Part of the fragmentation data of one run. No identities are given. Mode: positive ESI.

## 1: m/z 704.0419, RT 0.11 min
84.0806 42
582.0160 58
602.0213 181
622.0244 67
644.0110 999
645.0148 142
646.0138 57
685.9690 47

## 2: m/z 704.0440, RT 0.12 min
582.0129 60
602.0244 152
603.0234 63
644.0125 999
645.0115 181
646.0178 31
665.9615 30

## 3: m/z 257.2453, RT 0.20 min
84.9595 358
112.9209 31
130.9320 35
140.9165 511
158.9268 999
162.9198 30
170.9269 123
176.9372 260
186.9222 150
194.9473 85
198.9386 80
204.9316 64
214.9156 175
216.9502 76
222.9444 32
232.9264 114
234.9593 45
250.9395 68

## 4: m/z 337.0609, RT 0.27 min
132.0023 514
134.0186 40
138.0519 152
146.0179 413
160.0339 115
175.0445 260
178.0078 241
182.0408 31
189.0598 56
203.0757 323
204.0236 738
217.0549 91
221.0510 116
221.0839 58
233.0500 222
235.0645 75
247.0631 71
261.0453 140
279.0556 742
280.0582 52
293.0716 37
337.0609 999

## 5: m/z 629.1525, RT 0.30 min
315.0801 101
337.0613 999
338.0648 145

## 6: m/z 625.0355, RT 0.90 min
477.9889 41
540.0063 115
558.0169 34
622.0288 999
623.0322 175

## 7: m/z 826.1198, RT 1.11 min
188.0697 327
189.0747 40
205.0964 113
622.0290 999
623.0328 159

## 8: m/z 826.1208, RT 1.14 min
188.0704 341
189.0729 52
205.0961 121
622.0287 999
623.0302 164

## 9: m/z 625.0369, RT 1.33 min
477.9899 44
540.0056 112
558.0167 36
622.0288 999
623.0317 173

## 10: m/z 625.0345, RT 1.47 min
477.9892 40
540.0056 114
558.0163 42
622.0292 999
623.0316 179

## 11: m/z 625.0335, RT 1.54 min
477.9888 42
540.0062 110
558.0152 34
622.0287 999
623.0319 175

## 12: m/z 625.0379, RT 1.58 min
477.9892 45
540.0063 116
558.0173 37
622.0287 999
623.0319 175

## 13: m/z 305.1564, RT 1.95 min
174.0225 83
192.0355 148
236.0282 51
305.1573 999

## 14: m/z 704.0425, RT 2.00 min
602.0211 68
622.0329 51
644.0082 999
645.0146 227

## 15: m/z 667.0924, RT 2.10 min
135.0020 35
540.0088 116
622.0286 999
623.0321 200

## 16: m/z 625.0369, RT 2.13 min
477.9890 39
540.0063 110
558.0158 36
622.0289 999
623.0311 173

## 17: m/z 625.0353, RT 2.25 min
477.9891 45
540.0065 119
558.0165 37
622.0289 999
623.0316 179

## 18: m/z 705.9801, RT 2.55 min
582.0161 37
602.0317 103
644.0110 999
645.0123 131
705.9829 202

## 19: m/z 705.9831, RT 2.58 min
232.9883 55
602.0315 245
621.9645 49
643.9455 45
644.0078 999
645.0096 134
685.9713 62
705.9792 180

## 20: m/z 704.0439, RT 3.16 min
343.0762 49
602.0286 148
644.0096 999
645.0134 187

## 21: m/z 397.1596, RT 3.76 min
120.0774 6
141.0656 7
175.1180 6
185.0807 6
361.1830 79
362.1876 11
397.1598 999

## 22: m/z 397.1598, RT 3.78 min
361.1830 67
362.1880 6
397.1592 999

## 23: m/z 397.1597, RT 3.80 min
115.9571 8
169.0760 5
259.1132 17
361.1840 54
362.1850 11
397.1592 999

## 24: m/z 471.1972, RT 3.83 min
156.0767 13
259.1159 9
311.0796 8
353.0919 7
435.2202 107
436.2256 25
471.1967 999

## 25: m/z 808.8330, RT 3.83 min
175.1175 189
256.0933 379
313.1146 247
354.0682 181
414.1625 175
428.1431 220
442.1579 287
445.2521 672
446.2552 190
540.1340 139
574.2929 454
575.2920 150
614.2059 134
645.3327 999
646.3368 325
666.8149 134
758.4135 467
759.4166 184
759.8448 296
760.3458 320
761.2694 138
808.8329 490

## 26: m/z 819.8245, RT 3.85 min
564.2056 56
643.2939 54
643.8056 61
645.3338 59
677.8210 88
678.3069 87
687.3052 56
761.8089 70
762.3286 61
770.8369 999
771.3394 837
771.8390 428
772.3391 173
779.8361 101
780.8441 69
819.8215 633

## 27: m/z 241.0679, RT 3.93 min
91.0540 113
92.0574 49
93.0694 47
105.0677 116
119.0478 94
119.0840 53
132.0568 45
133.0654 122
147.0451 121
147.0807 190
148.0874 84
151.0379 89
161.0593 73
165.0540 498
166.0553 70
175.0750 164
178.0630 87
179.0692 737
180.0723 93
193.0853 999
194.0889 155
221.0754 43

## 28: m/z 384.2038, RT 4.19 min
295.1937 161
313.2051 144
331.2137 120
381.6958 299
384.2056 999

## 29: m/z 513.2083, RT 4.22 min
235.0718 33
271.1554 25
477.2343 42
513.2075 999

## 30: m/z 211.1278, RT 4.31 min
77.0377 101
84.9599 41
95.0446 35
105.0327 999
106.0359 36
149.0596 314

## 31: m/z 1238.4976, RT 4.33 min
382.1707 207
497.2001 302
566.2195 100
594.2136 105
611.2407 315
612.2366 142
628.2643 98
723.2628 133
740.2844 999
741.2836 359
742.2999 140
852.3022 243
869.3281 410
870.3290 193
909.3278 160
926.3501 412
927.3424 165
1045.4269 131
1073.4174 410
1074.4192 240
1075.4276 122
1238.4978 126

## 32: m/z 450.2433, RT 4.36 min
449.2756 88
449.7304 53
450.2422 999

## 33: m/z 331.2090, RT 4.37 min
109.0996 19
140.9149 19
197.0766 11
210.0889 11
212.0965 21
217.0793 12
227.0812 19
227.1171 49
239.0826 16
241.0951 12
243.1614 13
255.1114 116
256.1165 21
268.0847 16
273.1687 16
329.1914 74
331.2080 999

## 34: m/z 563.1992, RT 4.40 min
345.1895 16
351.1146 9
353.1096 7
491.2470 25
492.2496 7
527.2235 108
528.2277 38
529.2243 21
530.2289 8
547.2625 6
563.1998 999

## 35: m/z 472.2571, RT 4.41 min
162.0905 61
469.2424 51
472.2562 999

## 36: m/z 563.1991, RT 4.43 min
183.1011 16
345.1888 30
389.2306 47
390.2339 19
491.2474 34
527.2331 41
528.2243 28
529.2169 45
530.2178 17
563.1988 999

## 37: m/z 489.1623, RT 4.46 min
140.0699 10
142.9351 7
164.9219 14
333.0522 7
349.0264 7
367.0400 7
417.2023 19
453.1865 93
454.1943 14
455.1808 40
465.1757 8
489.1627 999

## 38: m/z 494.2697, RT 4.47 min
320.1279 52
332.2184 40
365.1132 34
453.1841 58
455.1799 105
456.1743 32
491.1610 999
492.1620 356
492.2913 38
494.2658 68

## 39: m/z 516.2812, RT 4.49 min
80.9502 30
89.0608 30
333.0674 33
342.1127 33
410.0832 34
516.2830 999

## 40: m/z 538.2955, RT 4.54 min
198.1450 31
209.1193 34
214.1451 39
363.2514 34
535.2755 42
535.7979 54
538.2960 999

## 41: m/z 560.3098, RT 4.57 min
133.0856 35
177.1084 33
199.0219 34
387.2097 38
388.2180 23
557.8030 25
560.3090 999

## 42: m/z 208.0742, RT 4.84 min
84.9586 111
91.0533 66
95.0487 61
107.0488 635
108.0523 54
112.9904 135
119.0486 84
123.0368 46
132.9938 52
135.0794 999
143.0424 63
144.0326 72
147.0447 116
152.0503 53
161.0964 88
162.0481 88
166.0772 55
174.0611 47
180.0571 59
189.0235 61
192.1113 56
195.0770 45

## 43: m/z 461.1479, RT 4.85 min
82.9439 90
112.9883 128
207.0352 61
225.0396 66
267.0685 94
285.0817 71
303.0914 65
323.0942 253
324.0993 59
341.1061 512
342.1080 65
343.1050 47
359.1190 110
397.1351 137
399.1761 49
415.1423 999
416.1461 202
417.1445 68

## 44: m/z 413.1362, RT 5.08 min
133.1011 47
142.9376 999
147.1184 39
197.1363 53
213.1628 168
253.1943 178
254.1989 44
313.2044 34

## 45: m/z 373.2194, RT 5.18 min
107.0842 86
226.0917 109
313.1984 85
373.2185 999

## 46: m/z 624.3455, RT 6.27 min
477.9888 44
540.0056 115
558.0161 38
622.0284 999

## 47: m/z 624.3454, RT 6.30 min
477.9897 44
540.0061 111
558.0157 38
622.0287 999

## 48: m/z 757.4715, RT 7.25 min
757.4700 999

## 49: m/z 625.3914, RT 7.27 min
475.9940 34
477.9894 46
540.0052 140
558.0170 49
622.0283 999
623.0309 264
625.3920 147

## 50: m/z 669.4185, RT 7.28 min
622.0297 54
669.4186 999

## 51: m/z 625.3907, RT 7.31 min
393.9696 30
477.9883 48
540.0057 117
558.0167 41
622.0287 999
623.0317 269

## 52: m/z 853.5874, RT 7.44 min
135.0025 53
853.5851 999

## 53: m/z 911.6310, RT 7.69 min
911.6263 999

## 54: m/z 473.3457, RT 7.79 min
140.0371 102
305.1587 14
343.2264 20
373.2246 16
473.3447 999

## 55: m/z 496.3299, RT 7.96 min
433.2518 38
437.1982 44
493.2714 51
494.2863 41
496.3287 999

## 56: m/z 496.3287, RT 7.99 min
95.0832 42
135.0026 62
493.2760 46
493.3313 56
494.2811 64
496.3278 999

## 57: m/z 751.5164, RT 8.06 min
216.9255 55
751.5180 999

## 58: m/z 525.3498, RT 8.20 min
80.9483 27
245.1393 29
449.2965 23
525.3499 999

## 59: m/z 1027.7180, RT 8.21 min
1027.7137 999

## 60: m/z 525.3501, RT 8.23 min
273.1776 31
343.2213 21
449.2871 30
469.3282 20
470.3274 21
522.5994 30
523.3481 20
525.3478 999

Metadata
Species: Homo sapiens
Mass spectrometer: maXis
Preparation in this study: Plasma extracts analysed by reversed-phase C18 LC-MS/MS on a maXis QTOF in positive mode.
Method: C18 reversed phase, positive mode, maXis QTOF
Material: blood plasma
Title: ONR - Human-Plasma - QTOF
